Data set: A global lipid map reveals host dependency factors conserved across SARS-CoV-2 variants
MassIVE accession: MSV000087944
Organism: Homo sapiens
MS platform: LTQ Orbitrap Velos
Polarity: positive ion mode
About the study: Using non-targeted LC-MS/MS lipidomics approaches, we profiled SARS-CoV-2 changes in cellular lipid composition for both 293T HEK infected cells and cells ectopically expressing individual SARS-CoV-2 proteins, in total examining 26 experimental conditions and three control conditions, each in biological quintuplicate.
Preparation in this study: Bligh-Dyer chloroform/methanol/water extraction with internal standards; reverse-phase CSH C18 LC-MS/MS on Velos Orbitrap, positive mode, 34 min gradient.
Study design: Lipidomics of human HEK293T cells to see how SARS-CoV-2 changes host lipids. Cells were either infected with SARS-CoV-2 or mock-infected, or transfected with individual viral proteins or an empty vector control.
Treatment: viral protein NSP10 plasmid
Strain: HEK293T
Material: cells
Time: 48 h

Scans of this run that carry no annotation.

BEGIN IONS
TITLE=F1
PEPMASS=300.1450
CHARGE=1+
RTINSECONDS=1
282.3523 100
241.2473 60
219.9844 44
281.7282 41
185.0981 28
143.0355 26
125.1423 17
109.1323 12
66.9712 12
88.0789 7
136.1154 6
END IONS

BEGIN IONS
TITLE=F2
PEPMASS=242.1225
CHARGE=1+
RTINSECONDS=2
225.1900 100
205.1237 33
142.1593 22
206.0656 15
144.9895 6
115.1466 4
END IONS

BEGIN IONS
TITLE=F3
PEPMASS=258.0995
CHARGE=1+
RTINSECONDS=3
258.0964 100
137.9326 1
242.9469 1
189.2195 1
115.1163 1
END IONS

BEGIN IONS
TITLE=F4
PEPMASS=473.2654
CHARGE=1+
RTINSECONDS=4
455.2587 100
413.0791 63
385.2341 58
456.5085 54
357.1492 46
349.1877 45
428.9744 45
415.1507 42
211.1671 37
417.4526 27
302.0899 27
389.0106 23
391.0578 17
399.2581 15
303.1274 14
401.2139 14
229.1921 12
369.3199 10
271.1733 10
392.1152 9
139.0372 9
343.2843 4
END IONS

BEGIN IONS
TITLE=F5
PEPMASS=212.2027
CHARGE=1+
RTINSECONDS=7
86.1091 100
154.1737 42
179.1579 32
72.0276 32
153.1942 26
176.2171 25
194.1138 18
150.0920 16
141.0380 12
69.0898 9
END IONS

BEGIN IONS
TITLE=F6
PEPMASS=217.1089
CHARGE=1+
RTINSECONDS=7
173.0885 100
199.1053 94
155.1727 74
111.1333 15
175.2212 10
132.9974 9
92.9879 9
80.0331 6
END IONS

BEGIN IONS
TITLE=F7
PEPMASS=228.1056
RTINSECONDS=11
228.1055 100
128.8454 3
96.0956 3
130.9686 3
165.7920 2
90.0393 2
111.8964 2
209.9058 2
105.0258 2
END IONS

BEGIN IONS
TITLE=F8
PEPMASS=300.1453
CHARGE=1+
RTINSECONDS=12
272.1099 100
283.1983 97
291.2638 82
244.2115 55
117.1507 53
268.2519 44
283.9687 36
240.2669 29
END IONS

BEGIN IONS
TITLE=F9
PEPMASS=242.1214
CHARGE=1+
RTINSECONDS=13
207.1235 100
225.1968 53
200.9272 42
80.9460 28
98.0244 18
184.8916 13
END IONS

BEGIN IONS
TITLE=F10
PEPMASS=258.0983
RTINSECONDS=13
258.0969 100
228.7354 1
209.8352 1
110.1180 1
155.8001 1
117.0981 1
243.9120 1
97.9453 1
129.8872 1
END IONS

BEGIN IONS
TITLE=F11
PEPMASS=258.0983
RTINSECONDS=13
241.1577 100
240.1907 59
213.1104 50
188.0294 34
158.0775 7
END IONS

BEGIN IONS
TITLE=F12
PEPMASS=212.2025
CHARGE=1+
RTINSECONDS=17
72.0831 100
136.1826 42
170.2062 37
179.2241 25
184.1092 18
155.1753 14
122.9431 7
175.9928 7
148.1618 4
END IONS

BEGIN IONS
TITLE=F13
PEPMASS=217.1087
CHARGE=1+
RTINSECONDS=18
199.1556 100
173.0793 90
155.1453 43
158.0397 11
182.1890 3
155.8263 3
END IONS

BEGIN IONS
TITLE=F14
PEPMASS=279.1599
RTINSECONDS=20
261.2981 100
149.1198 95
205.1544 67
233.2545 61
123.1265 38
219.1389 20
221.1191 17
125.0043 16
151.0903 16
169.1126 12
243.2098 4
END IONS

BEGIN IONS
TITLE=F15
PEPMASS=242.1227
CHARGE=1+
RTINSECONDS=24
225.2584 100
182.1645 12
95.0709 7
128.0688 4
END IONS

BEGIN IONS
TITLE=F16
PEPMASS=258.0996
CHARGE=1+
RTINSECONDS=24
258.0967 100
150.0155 2
181.9059 1
211.9281 1
254.3210 1
160.1549 1
END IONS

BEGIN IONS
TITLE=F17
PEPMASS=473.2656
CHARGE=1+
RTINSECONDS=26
456.2219 100
209.1529 27
346.1935 24
317.7657 21
283.0487 21
255.0994 20
311.1765 17
409.3355 16
435.0464 14
415.4424 14
241.0967 13
207.2062 12
404.7836 8
257.2735 7
320.9824 7
390.8866 4
388.3517 4
END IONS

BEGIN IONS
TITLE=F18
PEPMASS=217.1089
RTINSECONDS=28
173.1583 100
155.1097 55
199.1240 44
111.1304 43
129.0281 13
158.0192 4
175.9590 3
END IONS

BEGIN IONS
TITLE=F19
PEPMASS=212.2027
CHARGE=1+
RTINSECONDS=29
153.1747 100
138.0532 59
195.2227 48
137.1267 29
140.0777 28
152.1604 28
155.1835 25
180.2000 24
126.1126 21
166.1205 20
124.1073 18
178.1433 6
184.0784 5
END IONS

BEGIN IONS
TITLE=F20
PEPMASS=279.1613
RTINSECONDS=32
220.9708 100
279.1590 85
119.9287 63
254.2126 59
193.9007 58
96.0446 57
266.2362 57
109.9852 57
157.1593 50
END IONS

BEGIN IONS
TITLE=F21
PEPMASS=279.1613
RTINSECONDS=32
205.1001 100
149.0949 16
67.0803 11
221.1109 10
177.1672 10
233.2130 8
101.1377 6
159.0274 6
203.1145 5
157.1931 5
167.2036 3
219.2765 2
END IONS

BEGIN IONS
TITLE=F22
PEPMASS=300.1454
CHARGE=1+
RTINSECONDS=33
281.1372 100
200.2224 87
240.1260 74
227.1666 61
149.9274 42
109.1416 40
175.2089 32
199.2140 32
226.2765 28
133.0795 20
217.0740 19
115.0597 19
259.0175 19
111.1303 17
243.2153 11
254.2663 9
255.1807 4
END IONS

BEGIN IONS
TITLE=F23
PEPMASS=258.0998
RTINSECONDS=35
258.0967 100
230.9254 1
196.2039 1
100.0172 1
103.8935 1
103.0529 1
217.2229 1
144.8184 1
138.9887 1
END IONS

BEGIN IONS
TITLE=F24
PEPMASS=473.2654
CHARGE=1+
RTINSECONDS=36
413.1497 100
391.1422 56
415.2959 55
137.1168 52
284.9967 43
207.1424 41
385.1855 24
388.0106 24
269.1662 19
455.1297 19
265.1144 12
456.3148 8
357.3167 5
END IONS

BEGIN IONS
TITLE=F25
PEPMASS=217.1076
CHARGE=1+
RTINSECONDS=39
199.1362 100
155.0448 98
173.0455 89
111.0117 17
158.0193 16
133.0122 8
135.0742 6
END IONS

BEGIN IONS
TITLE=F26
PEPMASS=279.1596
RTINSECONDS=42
107.9016 100
113.9713 97
155.8685 96
90.8808 94
96.9673 91
253.2064 91
101.0518 88
177.0310 88
95.8973 87
204.0985 85
END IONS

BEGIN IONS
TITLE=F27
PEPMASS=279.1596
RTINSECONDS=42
205.0762 100
149.1170 94
221.0461 18
195.1392 16
262.1218 16
201.2207 14
223.2061 14
57.0343 9
105.0098 7
233.2451 7
157.1850 6
218.8343 6
111.1133 5
133.1728 5
196.9901 5
185.1129 4
81.0728 3
203.1808 3
123.1322 2
187.1750 2
END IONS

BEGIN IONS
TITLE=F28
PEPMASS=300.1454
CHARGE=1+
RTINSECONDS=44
283.1982 100
282.3451 36
259.1353 20
269.2788 12
111.0524 11
296.2343 8
225.9546 7
200.0579 6
265.1169 4
256.0037 3
258.2169 3
173.9270 3
182.1109 2
END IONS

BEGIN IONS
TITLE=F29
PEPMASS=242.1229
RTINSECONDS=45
224.2793 100
225.1994 59
179.1498 32
156.1452 21
214.2618 16
100.0302 6
142.0898 6
END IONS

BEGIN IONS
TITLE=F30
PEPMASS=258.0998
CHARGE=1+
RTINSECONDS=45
258.0965 100
212.0641 1
230.9741 1
142.1428 1
127.8946 1
153.1668 1
174.9202 1
182.8836 1
174.8864 1
END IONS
